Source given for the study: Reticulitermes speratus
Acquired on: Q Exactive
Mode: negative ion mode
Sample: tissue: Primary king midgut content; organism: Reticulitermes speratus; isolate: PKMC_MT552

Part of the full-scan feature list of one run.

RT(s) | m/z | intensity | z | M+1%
460 | 396.891 | 2.5e4 | - | -
460 | 296.998 | 2.1e4 | - | -
460 | 296.947 | 1.5e4 | - | -
461 | 312.913 | 3.3e4 | - | -
461 | 440.841 | 2.6e4 | - | -
461 | 586.819 | 2.5e4 | - | -
461 | 299.882 | 1.7e4 | - | -
461 | 354.061 | 1.6e4 | - | -
464 | 369.860 | 2.4e4 | - | -
464 | 359.974 | 1.9e4 | - | -
464 | 439.813 | 1.6e4 | - | -
464 | 306.909 | 1.6e4 | - | -
464 | 374.846 | 1.6e4 | - | -
465 | 453.858 | 2.8e4 | - | -
465 | 321.905 | 2.0e4 | - | -
465 | 391.817 | 1.9e4 | - | -
465 | 446.832 | 1.9e4 | - | -
465 | 317.880 | 1.6e4 | - | -
467 | 265.851 | 2.0e4 | - | -
467 | 248.887 | 1.9e4 | - | -
467 | 286.970 | 1.7e4 | - | -
467 | 325.862 | 1.7e4 | - | -
467 | 405.850 | 1.5e4 | - | -
469 | 457.119 | 2.5e4 | - | -
469 | 408.843 | 2.4e4 | - | -
469 | 379.936 | 2.4e4 | - | -
469 | 316.801 | 2.4e4 | - | -
469 | 493.820 | 2.4e4 | - | -
469 | 447.865 | 2.2e4 | - | -
469 | 500.783 | 2.1e4 | - | -
469 | 325.906 | 1.9e4 | - | -
469 | 230.986 | 1.8e4 | - | -
469 | 337.876 | 1.8e4 | - | -
469 | 445.831 | 1.7e4 | - | -
469 | 552.777 | 1.5e4 | - | -
469 | 488.786 | 1.5e4 | - | -
469 | 441.913 | 1.5e4 | - | -
469 | 263.866 | 1.5e4 | - | -
471 | 492.855 | 1.7e4 | - | -
473 | 393.893 | 2.3e4 | - | -
473 | 421.842 | 2.0e4 | - | -
473 | 492.804 | 1.9e4 | - | -
473 | 225.960 | 1.8e4 | - | -
473 | 324.835 | 1.7e4 | - | -
475 | 289.937 | 2.2e4 | - | -
475 | 392.870 | 1.8e4 | - | -
475 | 346.924 | 1.8e4 | - | -
475 | 334.950 | 1.8e4 | - | -
475 | 367.907 | 1.7e4 | - | -
477 | 328.904 | 3.9e4 | - | -
477 | 350.867 | 2.2e4 | - | -
477 | 363.876 | 1.9e4 | - | -
477 | 307.890 | 1.7e4 | - | -
477 | 332.870 | 1.5e4 | - | -
479 | 288.936 | 3.7e4 | - | -
479 | 470.838 | 2.9e4 | - | -
479 | 458.862 | 2.9e4 | - | -
479 | 478.851 | 2.6e4 | - | -
479 | 358.921 | 2.3e4 | - | -
479 | 344.852 | 2.0e4 | - | -
479 | 457.099 | 2.0e4 | - | -
479 | 294.955 | 1.7e4 | - | -
479 | 371.148 | 1.5e4 | - | -
481 | 379.156 | 3.5e4 | - | -
481 | 275.169 | 2.2e4 | - | -
481 | 295.916 | 2.0e4 | - | -
483 | 309.921 | 2.7e4 | - | -
483 | 425.863 | 2.3e4 | - | -
483 | 494.789 | 2.2e4 | - | -
483 | 344.894 | 1.8e4 | - | -
485 | 350.858 | 2.7e4 | - | -
485 | 614.748 | 2.3e4 | - | -
485 | 356.880 | 2.1e4 | - | -
485 | 284.950 | 2.1e4 | - | -
485 | 317.848 | 1.7e4 | - | -
485 | 407.826 | 1.6e4 | - | -
486 | 480.794 | 3.6e4 | - | -
486 | 321.889 | 3.5e4 | - | -
486 | 634.738 | 3.4e4 | - | -
486 | 316.801 | 3.3e4 | - | -
486 | 362.865 | 2.2e4 | - | -
486 | 476.830 | 1.9e4 | - | -
486 | 419.985 | 1.8e4 | - | -
486 | 281.950 | 1.8e4 | - | -
489 | 520.776 | 2.2e4 | - | -
489 | 347.892 | 1.5e4 | - | -
491 | 330.807 | 3.1e4 | - | -
491 | 297.153 | 2.5e4 | - | -
491 | 560.809 | 2.4e4 | - | -
491 | 386.895 | 2.2e4 | - | -
491 | 274.890 | 2.0e4 | - | -
491 | 324.924 | 1.9e4 | - | -
491 | 612.748 | 1.8e4 | - | -
491 | 534.783 | 1.7e4 | - | -
491 | 451.791 | 1.4e4 | - | -
493 | 244.985 | 2.4e4 | - | -
493 | 500.782 | 2.2e4 | - | -
493 | 485.790 | 2.0e4 | - | -
493 | 317.880 | 2.0e4 | - | -
493 | 427.858 | 1.9e4 | - | -
